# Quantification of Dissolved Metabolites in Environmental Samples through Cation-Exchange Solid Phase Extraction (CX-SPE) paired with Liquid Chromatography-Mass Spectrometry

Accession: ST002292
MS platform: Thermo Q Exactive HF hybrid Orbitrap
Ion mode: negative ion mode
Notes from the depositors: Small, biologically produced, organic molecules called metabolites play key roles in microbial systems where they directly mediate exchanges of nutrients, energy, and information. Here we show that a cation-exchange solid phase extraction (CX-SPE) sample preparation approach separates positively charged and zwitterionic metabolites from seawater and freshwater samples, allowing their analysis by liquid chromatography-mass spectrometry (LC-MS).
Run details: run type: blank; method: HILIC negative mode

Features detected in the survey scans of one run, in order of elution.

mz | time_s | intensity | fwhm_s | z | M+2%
61.115 | 1043 | 1.3e5 | 4 | - | -
227.077 | 1044 | 5.5e4 | 42 | - | -
61.005 | 1045 | 4.2e4 | 18 | - | -
61.001 | 1046 | 2.0e5 | 14 | - | -
209.009 | 1046 | 7.7e4 | 13 | - | -
145.983 | 1046 | 4.3e4 | 36 | - | -
187.073 | 1046 | 4.2e4 | 29 | - | -
118.004 | 1046 | 4.0e4 | 21 | - | -
164.057 | 1046 | 4.0e4 | 14 | - | -
136.014 | 1046 | 3.9e4 | 92 | - | -
153.066 | 1048 | 4.2e4 | 53 | - | -
135.038 | 1048 | 4.1e4 | 28 | - | -
152.082 | 1048 | 3.7e4 | 29 | - | -
141.000 | 1049 | 1.6e5 | 140 | - | -
125.899 | 1049 | 5.5e4 | 14 | - | -
98.955 | 1050 | 1.1e5 | 110 | - | -
191.019 | 1051 | 9.6e4 | 190 | - | -
157.011 | 1051 | 6.4e4 | 35 | - | -
143.070 | 1052 | 5.9e4 | 45 | - | -
182.057 | 1052 | 5.5e4 | 11 | - | -
170.027 | 1052 | 4.1e4 | 90 | - | -
114.019 | 1053 | 1.5e5 | 75 | - | -
147.030 | 1053 | 7.7e4 | 12 | - | -
156.041 | 1054 | 4.4e4 | 29 | - | -
180.926 | 1054 | 4.3e4 | 56 | - | -
212.130 | 1057 | 6.5e4 | 7 | - | -
139.061 | 1057 | 3.8e4 | 17 | - | -
260.929 | 1059 | 3.7e4 | 54 | - | -
61.115 | 1060 | 1.1e5 | 5 | - | -
320.896 | 1062 | 6.9e4 | 155 | - | -
178.073 | 1063 | 4.3e4 | 33 | - | -
230.068 | 1063 | 3.9e4 | 7 | - | -
154.959 | 1066 | 4.0e4 | 40 | - | -
416.843 | 1067 | 4.7e4 | 19 | - | -
108.044 | 1067 | 3.7e4 | 12 | - | -
212.018 | 1068 | 8.3e4 | 80 | - | -
61.017 | 1068 | 8.0e4 | 7 | - | -
134.894 | 1069 | 5.2e4 | 29 | - | -
61.036 | 1070 | 5.4e4 | 10 | - | -
227.105 | 1071 | 3.7e4 | 10 | - | -
